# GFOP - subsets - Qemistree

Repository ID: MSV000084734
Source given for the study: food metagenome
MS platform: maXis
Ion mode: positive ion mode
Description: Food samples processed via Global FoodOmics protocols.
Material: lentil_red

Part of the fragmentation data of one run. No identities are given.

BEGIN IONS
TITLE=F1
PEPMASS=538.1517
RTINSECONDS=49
538.1542 999
305.0829 70
376.1030 54
275.0764 38
END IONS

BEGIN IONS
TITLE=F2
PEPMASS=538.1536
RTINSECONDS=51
538.1547 999
305.0840 114
347.0981 37
END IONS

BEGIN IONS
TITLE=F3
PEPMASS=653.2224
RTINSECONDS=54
188.0717 999
205.0992 461
189.0763 150
206.1008 83
146.0604 83
END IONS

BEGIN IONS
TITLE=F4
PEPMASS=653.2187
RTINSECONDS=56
188.0714 999
205.0981 289
189.0746 127
206.1013 80
146.0608 80
471.1110 48
END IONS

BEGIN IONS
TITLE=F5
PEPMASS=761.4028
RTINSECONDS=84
269.1262 999
515.2654 329
270.1309 195
210.0549 178
516.2648 117
182.0605 54
475.1316 44
END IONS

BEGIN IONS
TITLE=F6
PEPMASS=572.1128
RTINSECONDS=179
572.1144 999
210.0154 68
228.0269 66
410.0630 62
305.0853 61
182.0176 46
347.0953 39
248.0093 25
END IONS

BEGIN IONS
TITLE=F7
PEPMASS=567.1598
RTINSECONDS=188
226.0284 999
208.0177 737
180.0217 464
127.0392 357
222.0315 301
268.0392 298
228.0237 283
250.0285 270
210.0120 161
565.2146 153
224.0293 152
227.0317 142
182.0177 140
304.0337 140
270.0355 133
252.0264 131
370.0682 118
388.0817 95
181.0322 86
246.0364 83
390.0805 78
306.0408 75
229.0902 73
209.0198 71
410.0562 62
528.0574 62
334.0527 61
305.0422 55
END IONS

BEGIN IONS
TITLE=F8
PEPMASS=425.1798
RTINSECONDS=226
425.1777 999
203.0520 42
339.1120 36
263.1288 34
END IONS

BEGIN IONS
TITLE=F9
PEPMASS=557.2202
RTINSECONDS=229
557.2193 999
317.0866 145
335.0909 67
425.1705 48
END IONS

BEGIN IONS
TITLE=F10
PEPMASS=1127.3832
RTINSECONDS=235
433.1139 999
287.0563 974
207.1031 364
165.0919 275
225.1135 239
434.1179 233
387.1656 148
288.0600 141
161.0977 114
435.1204 52
208.1066 49
369.1555 46
END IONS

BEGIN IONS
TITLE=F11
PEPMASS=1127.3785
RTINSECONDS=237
287.0561 999
433.1149 916
165.0915 301
207.1029 262
225.1116 172
434.1197 161
288.0581 160
387.1675 144
189.0919 63
161.0976 53
435.1226 49
208.1062 43
END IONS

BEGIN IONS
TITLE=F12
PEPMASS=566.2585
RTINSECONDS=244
566.2568 999
506.2373 704
507.2410 204
END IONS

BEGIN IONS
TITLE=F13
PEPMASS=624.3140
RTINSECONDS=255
622.0290 999
624.3138 161
540.0068 108
477.9891 41
END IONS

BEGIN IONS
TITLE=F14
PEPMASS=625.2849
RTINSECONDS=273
622.0290 999
623.0316 273
540.0061 122
146.0611 48
477.9902 47
558.0168 47
END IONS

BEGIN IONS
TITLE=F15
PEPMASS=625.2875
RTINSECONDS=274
622.0289 999
623.0312 249
540.0068 123
477.9901 51
558.0183 46
END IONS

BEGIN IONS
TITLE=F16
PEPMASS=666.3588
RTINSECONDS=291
622.0289 999
666.3586 430
623.0363 145
466.2087 85
621.9346 46
540.0040 45
146.0597 42
END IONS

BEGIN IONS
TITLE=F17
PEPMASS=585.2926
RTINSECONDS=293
221.0932 999
120.0819 771
184.1342 537
146.0607 221
127.1126 219
156.1391 182
222.0963 145
177.1039 134
203.0823 118
404.2183 95
329.1879 71
121.0857 70
185.1379 54
303.2071 52
118.0651 52
164.0714 49
END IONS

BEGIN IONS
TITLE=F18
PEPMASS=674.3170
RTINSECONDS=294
674.3183 999
310.1777 599
455.2295 468
192.1025 463
146.0610 389
336.1570 261
220.0977 179
365.1512 143
456.2334 140
129.1032 129
245.1306 125
290.1504 123
274.1569 103
311.1797 97
121.0304 95
410.2102 75
337.1589 65
273.1229 57
193.1065 52
147.0642 48
293.1483 47
554.2977 46
319.1299 45
182.0832 45
229.1371 41
366.1523 41
84.0827 35
438.2059 33
483.2255 30
398.2087 29
292.1694 28
427.2287 28
72.0831 28
127.0872 27
228.1029 26
118.0664 25
END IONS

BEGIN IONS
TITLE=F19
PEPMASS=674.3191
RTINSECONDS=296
674.3193 999
310.1760 605
192.1030 604
146.0613 532
455.2304 462
336.1571 308
220.0965 257
129.1022 218
365.1514 184
121.0303 158
311.1828 153
456.2338 148
290.1494 108
245.1312 106
410.2046 80
427.2368 78
274.1531 76
193.1075 71
147.0754 60
554.2997 57
228.1013 56
273.1260 49
555.2883 47
293.1478 45
319.1374 45
337.1536 45
455.1714 45
312.1893 43
483.2233 42
END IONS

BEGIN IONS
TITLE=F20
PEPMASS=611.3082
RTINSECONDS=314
221.0932 999
120.0818 817
182.1549 573
210.1499 432
146.0615 188
222.0962 138
430.2342 121
177.1027 105
203.0831 102
329.2239 92
211.1538 86
121.0852 83
183.1579 83
355.2052 60
164.0724 49
118.0661 47
135.1178 41
END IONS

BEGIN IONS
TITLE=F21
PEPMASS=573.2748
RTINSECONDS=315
434.2069 999
433.1992 227
435.2107 219
432.1928 129
573.2681 128
436.2257 87
388.2043 68
389.2102 59
371.1989 47
END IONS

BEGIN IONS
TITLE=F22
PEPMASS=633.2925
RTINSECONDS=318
492.2137 999
493.2179 300
460.1869 269
461.1896 124
204.0872 78
494.2201 66
END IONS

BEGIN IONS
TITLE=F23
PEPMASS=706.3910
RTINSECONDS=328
706.3936 999
466.2109 117
146.0587 81
467.2210 39
196.1724 31
644.0126 28
120.0824 25
112.0886 23
438.2141 23
END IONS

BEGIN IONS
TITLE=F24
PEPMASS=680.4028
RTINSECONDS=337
680.4014 999
310.1772 519
455.2294 383
146.0612 372
336.1564 205
371.2344 181
129.1028 141
198.1860 137
311.1775 125
456.2323 124
274.1561 96
410.2063 87
245.1282 84
290.1502 80
226.1796 77
293.1513 68
84.0827 54
182.0826 47
319.1312 45
427.2346 40
118.0661 39
147.0642 39
155.0809 38
372.2330 37
136.0756 35
228.1026 35
246.1313 30
398.2108 30
273.1235 30
438.2048 29
217.1364 28
457.2361 27
199.1918 23
275.1572 23
337.1612 23
END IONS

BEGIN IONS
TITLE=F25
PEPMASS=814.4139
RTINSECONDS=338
156.0783 999
814.4166 759
420.1897 481
565.2414 367
110.0726 256
421.1927 144
319.1403 135
566.2394 126
157.0788 114
395.2284 102
537.2449 88
337.1590 84
777.3097 79
410.1676 75
396.2366 67
223.1954 64
547.2323 59
237.1218 53
222.1825 48
250.1796 45
229.0957 44
548.2330 43
END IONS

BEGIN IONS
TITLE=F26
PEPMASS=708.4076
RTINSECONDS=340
708.4075 999
466.2091 117
705.4048 91
146.0603 61
467.2115 33
438.2149 31
198.1862 29
706.4059 27
321.1570 26
310.1769 23
449.1834 22
456.2330 22
285.1350 21
483.2355 16
226.1804 16
311.1799 16
421.1893 13
279.1342 13
455.2293 13
305.1154 12
72.0823 12
336.1579 11
147.0645 11
245.1290 10
424.1864 10
663.3854 10
691.3827 10
371.2334 10
222.1871 10
439.2158 9
680.4132 8
666.3813 8
545.3445 7
337.1562 7
322.1503 7
396.2353 7
END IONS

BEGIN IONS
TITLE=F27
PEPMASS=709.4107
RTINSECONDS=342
709.4111 999
706.4084 424
146.0609 257
466.2098 243
310.1774 108
707.4096 100
198.1862 94
311.1794 94
321.1581 84
456.2334 79
467.2111 79
438.2129 75
312.1823 63
457.2358 59
147.0650 58
449.1830 57
337.1592 52
483.2348 49
222.1833 45
285.1365 44
226.1799 43
421.1910 38
336.1541 35
705.4019 34
305.1136 31
72.0827 31
245.1298 30
439.2134 29
691.3760 29
223.1907 28
279.1333 27
338.1757 27
275.1530 26
396.2350 26
129.1025 25
411.2079 25
END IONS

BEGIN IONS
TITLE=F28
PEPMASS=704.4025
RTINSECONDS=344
704.4005 999
310.1764 537
455.2282 532
146.0608 500
222.1868 216
129.1025 156
395.2342 135
274.1545 133
250.1834 111
456.2335 111
336.1599 110
702.3954 108
410.2140 97
293.1458 96
290.1492 86
228.1042 84
130.0471 78
136.0787 71
203.0822 70
147.0730 67
337.1586 65
427.2364 63
229.1325 62
251.1877 61
400.2263 60
245.1299 59
311.1713 58
623.2390 56
84.0812 51
611.2475 49
155.0793 48
398.2080 42
246.1315 42
END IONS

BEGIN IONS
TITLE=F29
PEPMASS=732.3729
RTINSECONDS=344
730.3928 999
466.2086 926
146.0617 337
467.2121 290
156.0775 288
222.1865 268
438.2144 231
285.1349 209
321.1562 195
449.1831 161
250.1813 116
483.2352 103
305.1129 102
421.1875 100
376.1617 99
715.3806 96
220.1702 91
149.0964 75
110.0714 75
704.4155 73
279.1364 72
439.2175 71
687.3896 70
214.1077 64
690.3812 55
424.1886 54
338.1827 51
714.3904 49
223.1896 47
364.1606 45
299.1407 44
716.3891 44
END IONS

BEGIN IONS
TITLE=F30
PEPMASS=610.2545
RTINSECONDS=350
450.2002 999
349.1911 660
585.2716 596
451.1991 233
448.1841 147
347.1716 136
375.1731 126
146.0586 100
586.2780 95
261.0846 91
203.1313 76
350.1855 75
482.2458 69
315.1217 69
180.1362 68
432.1914 68
583.2486 65
528.2419 65
584.2526 62
293.1301 59
406.1432 59
362.1756 57
344.1574 56
408.1670 51
END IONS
